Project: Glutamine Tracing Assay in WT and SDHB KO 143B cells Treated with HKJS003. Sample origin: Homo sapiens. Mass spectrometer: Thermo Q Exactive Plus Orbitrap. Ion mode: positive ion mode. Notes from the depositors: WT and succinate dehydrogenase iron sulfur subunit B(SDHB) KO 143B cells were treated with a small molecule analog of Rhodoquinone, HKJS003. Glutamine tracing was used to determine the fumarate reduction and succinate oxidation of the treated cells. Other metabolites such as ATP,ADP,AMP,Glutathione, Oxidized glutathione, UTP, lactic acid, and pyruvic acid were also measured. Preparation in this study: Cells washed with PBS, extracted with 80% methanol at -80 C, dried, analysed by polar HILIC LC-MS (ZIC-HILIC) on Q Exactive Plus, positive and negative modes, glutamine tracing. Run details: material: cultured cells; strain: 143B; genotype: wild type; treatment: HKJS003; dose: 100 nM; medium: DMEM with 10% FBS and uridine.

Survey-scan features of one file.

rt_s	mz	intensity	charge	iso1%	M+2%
768	137.081	2.8e5	-	-	-
768	137.060	2.5e5	-	-	-
768	93.057	1.3e5	-	-	-
768	175.134	5.9e4	-	-	-
768	175.103	5.5e4	-	-	-
768	344.228	4.1e4	-	-	-
768	133.102	4.0e4	-	-	-
768	253.180	3.7e4	-	-	-
768	377.229	3.6e4	-	-	-
768	74.118	3.3e4	-	-	-
770	84.056	6.1e4	-	-	-
770	126.077	5.3e4	-	-	-
770	436.342	4.9e4	-	-	-
770	255.232	4.5e4	-	-	-
770	131.156	4.3e4	-	-	-
770	194.154	4.2e4	-	-	-
770	117.960	3.7e4	-	-	-
770	175.044	3.6e4	-	-	-
770	250.051	3.6e4	-	-	-
771	137.021	6.9e4	-	-	-
771	218.984	5.3e4	-	-	-
771	482.405	5.2e4	-	-	-
771	248.237	5.1e4	-	-	-
771	107.086	4.4e4	-	-	-
771	253.021	4.4e4	-	-	-
771	225.149	4.0e4	-	-	-
771	339.042	3.7e4	-	-	-
773	130.098	3.4e5	-	-	-
773	70.066	2.0e5	-	-	-
773	179.090	1.2e5	-	-	-
773	160.133	4.1e4	-	-	-
773	114.103	3.6e4	-	-	-
774	219.083	3.5e5	-	-	-
774	158.093	3.0e5	-	-	-
774	259.190	5.2e4	-	-	-
774	150.128	4.8e4	-	-	-
774	295.065	4.1e4	-	-	-
776	219.109	4.4e5	1	7	-
776	175.111	2.3e5	-	-	-
776	371.213	7.2e4	-	-	-
776	295.078	5.2e4	-	-	-
776	399.250	5.1e4	-	-	-
776	508.004	4.0e4	-	-	-
776	90.093	3.0e4	-	-	-
776	135.067	2.8e4	-	-	-
777	238.115	1.5e5	-	-	-
777	237.081	8.3e4	-	-	-
777	175.142	6.9e4	-	-	-
777	74.102	5.3e4	-	-	-
777	349.231	5.1e4	-	-	-
777	235.057	4.7e4	-	-	-
777	241.065	3.7e4	-	-	-
777	123.092	3.6e4	-	-	-
777	74.090	2.9e4	-	-	-
779	317.060	1.1e5	-	-	-
779	213.075	9.0e4	-	-	-
779	386.207	8.8e4	-	-	-
779	175.130	8.3e4	-	-	-
779	175.105	7.0e4	-	-	-
779	105.045	5.2e4	-	-	-
779	205.086	4.9e4	-	-	-
779	175.090	4.1e4	-	-	-
779	175.087	4.0e4	-	-	-
780	175.136	6.1e4	-	-	-
780	317.048	5.1e4	-	-	-
780	114.055	4.9e4	-	-	-
780	211.200	4.4e4	-	-	-
780	311.294	3.9e4	-	-	-
780	255.232	3.7e4	-	-	-
780	108.058	3.5e4	-	-	-
780	164.070	3.4e4	-	-	-
780	197.117	3.2e4	-	-	-
780	163.098	3.0e4	-	-	-
781	170.154	3.2e4	-	-	-
781	158.081	3.0e4	-	-	-
783	129.114	3.6e4	-	-	-
783	158.922	3.6e4	-	-	-
783	89.073	3.0e4	-	-	-
783	148.087	2.8e4	-	-	-
784	133.101	4.7e4	-	-	-
784	526.432	3.0e4	-	-	-
786	88.079	3.9e4	-	-	-
786	213.112	2.6e4	-	-	-
787	150.103	3.3e4	-	-	-
789	118.091	4.6e4	-	-	-
789	167.082	4.0e4	-	-	-
789	160.133	3.6e4	-	-	-
789	198.186	3.0e4	-	-	-
789	172.112	2.9e4	-	-	-
789	281.939	2.5e4	-	-	-
790	399.250	4.5e4	-	-	-
790	111.081	4.1e4	-	-	-
790	106.053	3.8e4	-	-	-
790	687.202	2.9e4	-	-	-
790	225.149	2.9e4	-	-	-
792	208.170	2.3e4	-	-	-
793	104.107	3.2e5	-	-	-
793	106.087	4.0e4	-	-	-
793	166.098	2.4e4	-	-	-
794	126.078	5.2e4	-	-	-
796	84.056	4.3e4	-	-	-
796	200.128	3.8e4	-	-	-
796	216.123	3.6e4	-	-	-
796	300.253	2.4e4	-	-	-
797	138.055	3.0e4	-	-	-
797	283.227	2.6e4	-	-	-
797	117.111	2.5e4	-	-	-
797	358.234	2.3e4	-	-	-
797	344.228	2.3e4	-	-	-
800	384.967	3.2e4	-	-	-
800	78.956	3.0e4	-	-	-
802	159.100	3.2e4	-	-	-
802	178.086	2.8e4	-	-	-
802	234.222	2.5e4	-	-	-
803	262.907	6.1e4	-	-	-
803	144.066	3.6e4	-	-	-
805	91.055	7.2e4	-	-	-
805	142.098	2.8e4	-	-	-
805	135.117	2.7e4	-	-	-
805	143.049	2.6e4	-	-	-
805	240.143	2.5e4	-	-	-
805	375.938	2.4e4	-	-	-
806	189.135	2.2e5	-	-	-
806	394.353	3.4e4	-	-	-
806	213.185	3.2e4	-	-	-
806	300.892	2.9e4	-	-	-
806	108.058	2.8e4	-	-	-
806	228.196	2.7e4	-	-	-
808	122.060	3.3e4	-	-	-
808	168.946	2.8e4	-	-	-
808	116.053	2.7e4	-	-	-
808	132.056	2.1e4	-	-	-
809	220.206	4.2e4	-	-	-
809	89.073	3.1e4	-	-	-
809	199.170	2.6e4	-	-	-
810	244.033	3.8e4	-	-	-
810	336.087	3.4e4	-	-	-
810	162.907	3.2e4	-	-	-
810	289.274	2.4e4	-	-	-
812	118.091	4.8e4	-	-	-
812	141.066	3.2e4	-	-	-
813	123.092	3.4e4	-	-	-
813	109.065	3.2e4	-	-	-
813	166.098	2.9e4	-	-	-
813	160.097	2.6e4	-	-	-
813	97.085	2.5e4	-	-	-
813	180.067	2.4e4	-	-	-
813	198.149	2.3e4	-	-	-
815	119.086	7.3e4	-	-	-
815	175.090	3.3e4	-	-	-
815	303.921	3.0e4	-	-	-
815	294.228	2.3e4	-	-	-
815	161.096	2.3e4	-	-	-
816	358.234	3.3e4	-	-	-
816	99.045	3.0e4	-	-	-
818	204.008	4.1e4	-	-	-
818	362.985	2.8e4	-	-	-
818	333.300	2.6e4	-	-	-
818	210.113	2.4e4	-	-	-
819	104.107	2.2e5	-	-	-
819	252.665	5.2e4	-	-	-
819	127.112	3.2e4	-	-	-
819	196.118	2.8e4	-	-	-
819	74.077	2.7e4	-	-	-
821	313.176	2.9e4	-	-	-
821	133.101	2.8e4	-	-	-
822	130.154	5.4e4	-	-	-
822	258.939	3.4e4	-	-	-
822	239.201	3.3e4	-	-	-
822	234.222	3.2e4	-	-	-
822	171.142	2.7e4	-	-	-
823	377.229	3.3e4	-	-	-
823	165.128	2.4e4	-	-	-
823	84.064	2.3e4	-	-	-
825	252.163	1.6e5	-	-	-
825	118.091	4.2e4	-	-	-
825	222.149	3.0e4	-	-	-
825	117.111	2.5e4	-	-	-
825	230.139	2.2e4	-	-	-
826	240.144	3.1e4	-	-	-
826	124.004	2.9e4	-	-	-
826	213.185	2.7e4	-	-	-
828	105.070	4.0e4	-	-	-
828	169.086	2.8e4	-	-	-
828	148.087	2.5e4	-	-	-
828	237.164	2.1e4	-	-	-
829	180.904	4.8e4	-	-	-
829	214.180	3.5e4	-	-	-
829	178.159	3.3e4	-	-	-
829	102.055	3.2e4	-	-	-
829	106.087	3.1e4	-	-	-
829	139.112	2.7e4	-	-	-
831	186.912	4.7e4	-	-	-
831	164.144	3.1e4	-	-	-
831	429.279	3.0e4	-	-	-
831	187.097	2.5e4	-	-	-
831	300.892	2.2e4	-	-	-
832	482.406	3.0e4	-	-	-
832	155.921	2.8e4	-	-	-
832	127.112	2.6e4	-	-	-
